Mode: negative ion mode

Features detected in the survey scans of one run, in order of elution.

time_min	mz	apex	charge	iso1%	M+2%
8.42	259.824	9.1e0	-	-	-
8.42	257.838	4.1e0	-	-	-
8.43	308.787	1.5e1	-	-	-
8.43	146.942	1.1e1	-	-	-
8.45	190.895	1.2e1	-	-	-
8.45	316.873	9.1e0	-	-	-
8.45	114.940	7.1e0	-	-	-
8.45	189.896	5.1e0	-	-	-
8.45	497.746	4.1e0	-	-	-
8.47	174.872	1.5e1	-	-	-
8.49	214.838	7.0e0	-	-	-
8.50	419.248	1.4e1	-	-	-
8.50	234.875	7.5e0	-	-	-
8.54	186.891	6.0e0	-	-	-
8.55	650.172	1.4e1	-	-	-
8.55	678.084	9.2e0	-	-	-
8.57	176.864	8.1e0	-	-	-
8.57	1155.376	5.1e0	-	-	-
8.59	250.951	1.2e1	-	-	-
8.59	462.252	9.1e0	-	-	-
8.59	310.801	6.1e0	-	-	-
8.60	145.905	1.6e1	-	-	-
8.60	770.092	5.1e0	-	-	-
8.60	616.660	5.1e0	-	-	-
8.62	142.901	1.5e1	-	-	-
8.62	493.128	5.1e0	-	-	-
8.62	533.119	5.1e0	-	-	-
8.64	112.987	1.1e1	-	-	-
8.64	262.822	7.5e0	-	-	-
8.64	705.087	7.5e0	-	-	-
8.64	244.835	5.1e0	-	-	-
8.64	183.024	4.2e0	-	-	-
8.66	218.832	7.1e0	-	-	-
8.67	401.825	5.1e0	-	-	-
8.69	579.127	1.4e1	-	-	-
8.69	620.182	6.1e0	-	-	-
8.71	419.244	1.4e1	-	-	-
8.71	674.120	1.2e1	-	-	-
8.71	102.935	1.1e1	-	-	-
8.71	103.922	9.1e0	-	-	-
8.71	322.766	8.1e0	-	-	-
8.71	215.168	5.1e0	-	-	-
8.71	743.064	3.6e0	-	-	-
8.71	852.967	3.0e0	-	-	-
8.72	222.835	9.1e0	-	-	-
8.76	305.802	1.0e1	-	-	-
8.77	102.953	1.2e1	-	-	-
8.79	137.010	1.4e1	-	-	-
8.79	310.794	1.1e1	-	-	-
8.79	129.935	4.1e0	-	-	-
8.83	144.927	8.8e0	-	-	-
8.83	186.895	8.1e0	-	-	-
8.84	148.905	1.5e1	-	-	-
8.84	302.793	1.4e1	-	-	-
8.84	307.858	4.1e0	-	-	-
8.86	248.951	1.4e1	-	-	-
8.86	238.883	7.1e0	-	-	-
8.86	113.931	6.1e0	-	-	-
8.88	340.870	1.0e1	-	-	-
8.88	192.895	8.1e0	-	-	-
8.88	215.174	7.1e0	-	-	-
8.88	262.828	7.1e0	-	-	-
8.88	307.799	7.1e0	-	-	-
8.89	489.148	8.1e0	-	-	-
8.91	174.871	1.6e1	-	-	-
8.91	304.803	1.6e1	-	-	-
8.91	320.748	4.4e0	-	-	-
8.93	142.896	1.6e1	-	-	-
8.94	305.787	8.1e0	-	-	-
8.94	457.802	6.1e0	-	-	-
8.96	190.893	1.0e1	-	-	-
8.96	125.935	3.0e0	-	-	-
9.00	100.934	1.7e1	-	-	-
9.03	626.985	1.5e1	-	-	-
9.03	112.988	1.1e1	-	-	-
9.05	250.951	1.3e1	-	-	-
9.05	781.939	1.2e1	-	-	-
9.05	189.895	3.2e0	-	-	-
9.06	778.923	1.3e1	-	-	-
9.08	525.069	1.7e1	-	-	-
9.08	628.002	1.2e1	-	-	-
9.10	174.868	1.4e1	-	-	-
9.15	306.795	1.1e1	-	-	-
9.18	176.859	8.1e0	-	-	-
9.20	246.942	1.0e1	-	-	-
9.20	342.857	8.1e0	-	-	-
9.22	393.102	5.9e0	-	-	-
9.23	142.901	1.7e1	-	-	-
9.27	219.833	4.9e0	-	-	-
9.28	117.932	1.8e1	-	-	-
9.28	503.153	4.9e0	-	-	-
9.30	174.870	1.6e1	-	-	-
9.30	183.017	5.1e0	-	-	-
9.32	145.898	1.3e1	-	-	-
9.34	187.895	1.5e1	-	-	-
9.34	113.932	3.0e0	-	-	-
9.35	144.899	1.8e1	-	-	-
9.35	112.988	1.1e1	-	-	-
9.35	129.939	5.1e0	-	-	-
9.39	340.860	9.1e0	-	-	-
9.40	144.927	1.4e1	-	-	-
9.40	262.822	1.1e1	-	-	-
9.40	246.940	8.1e0	-	-	-
9.40	311.226	3.0e0	-	-	-
9.42	145.904	1.2e1	-	-	-
9.42	401.813	7.1e0	-	-	-
9.42	271.871	4.1e0	-	-	-
9.42	307.801	4.1e0	-	-	-
9.44	206.976	4.1e0	-	-	-
9.45	248.953	1.0e1	-	-	-
9.45	309.184	3.6e0	-	-	-
9.47	176.860	1.1e1	-	-	-
9.49	751.514	4.1e0	-	-	-
9.49	298.785	3.0e0	-	-	-
9.51	216.833	7.1e0	-	-	-
9.52	220.834	9.1e0	-	-	-
9.56	177.867	4.1e0	-	-	-
9.57	148.903	1.6e1	-	-	-
9.57	189.896	8.1e0	-	-	-
9.59	429.813	1.1e1	-	-	-
9.59	401.822	1.0e1	-	-	-
9.59	168.995	7.8e0	-	-	-
9.61	265.167	1.5e1	-	-	-
9.61	192.896	8.5e0	-	-	-
9.62	218.991	8.1e0	-	-	-
9.62	117.927	8.1e0	-	-	-
9.62	186.891	5.1e0	-	-	-
9.64	190.893	1.4e1	-	-	-
9.64	247.953	8.1e0	-	-	-
9.64	256.823	7.1e0	-	-	-
9.64	219.828	7.1e0	-	-	-
9.66	215.164	8.1e0	-	-	-
9.66	402.823	7.1e0	-	-	-
9.66	114.939	6.1e0	-	-	-
9.68	216.829	6.1e0	-	-	-
9.71	344.882	1.0e1	-	-	-
9.76	143.900	1.5e1	-	-	-
9.76	314.772	7.1e0	-	-	-
9.79	303.792	1.0e1	-	-	-
9.81	190.937	8.1e0	-	-	-
9.81	429.803	7.1e0	-	-	-
9.81	184.901	4.7e0	-	-	-
9.83	144.928	1.0e1	-	-	-
9.83	129.941	6.1e0	-	-	-
9.85	250.950	1.0e1	-	-	-
9.88	302.796	1.6e1	-	-	-
9.88	118.929	7.0e0	-	-	-
9.91	117.931	1.7e1	-	-	-
9.93	114.940	7.1e0	-	-	-
9.95	146.949	5.8e0	-	-	-
9.95	238.877	5.1e0	-	-	-
9.96	256.833	8.5e0	-	-	-
9.98	148.903	1.4e1	-	-	-
10.00	187.892	1.0e1	-	-	-
10.00	113.927	6.1e0	-	-	-
10.05	103.926	5.1e0	-	-	-
10.08	102.935	1.4e1	-	-	-
10.08	270.869	8.8e0	-	-	-
10.10	248.949	8.1e0	-	-	-
10.10	532.767	5.1e0	-	-	-
10.20	148.906	1.3e1	-	-	-
10.20	144.929	1.3e1	-	-	-
10.22	192.897	6.5e0	-	-	-
10.24	187.890	8.6e0	-	-	-
10.25	117.933	1.0e1	-	-	-
10.25	361.756	4.1e0	-	-	-
10.27	143.900	1.1e1	-	-	-
10.27	102.932	7.5e0	-	-	-
10.29	118.932	1.2e1	-	-	-
10.29	265.160	7.1e0	-	-	-
10.30	344.872	1.2e1	-	-	-
10.32	342.855	7.1e0	-	-	-
10.32	485.295	5.1e0	-	-	-
10.32	172.961	4.1e0	-	-	-
10.34	102.950	1.7e1	-	-	-
10.36	174.870	1.7e1	-	-	-
10.36	187.950	6.1e0	-	-	-
10.37	137.014	1.4e1	-	-	-
10.37	245.822	5.1e0	-	-	-
10.39	117.930	1.5e1	-	-	-
10.41	190.935	6.1e0	-	-	-
10.42	101.939	5.1e0	-	-	-
10.44	265.155	8.1e0	-	-	-
10.46	102.954	1.0e1	-	-	-
10.46	542.736	5.1e0	-	-	-
10.49	137.010	1.7e1	-	-	-
10.49	112.988	1.7e1	-	-	-
10.49	342.860	8.3e0	-	-	-
10.54	259.823	9.1e0	-	-	-
10.54	189.857	7.1e0	-	-	-
10.56	190.891	1.1e1	-	-	-
10.56	184.888	5.1e0	-	-	-
10.56	457.796	5.1e0	-	-	-
10.59	187.895	1.1e1	-	-	-
10.59	316.881	1.0e1	-	-	-
10.61	192.895	5.1e0	-	-	-
10.65	148.906	7.1e0	-	-	-
10.65	307.789	6.1e0	-	-	-
10.66	187.945	5.1e0	-	-	-
10.68	340.864	1.0e1	-	-	-
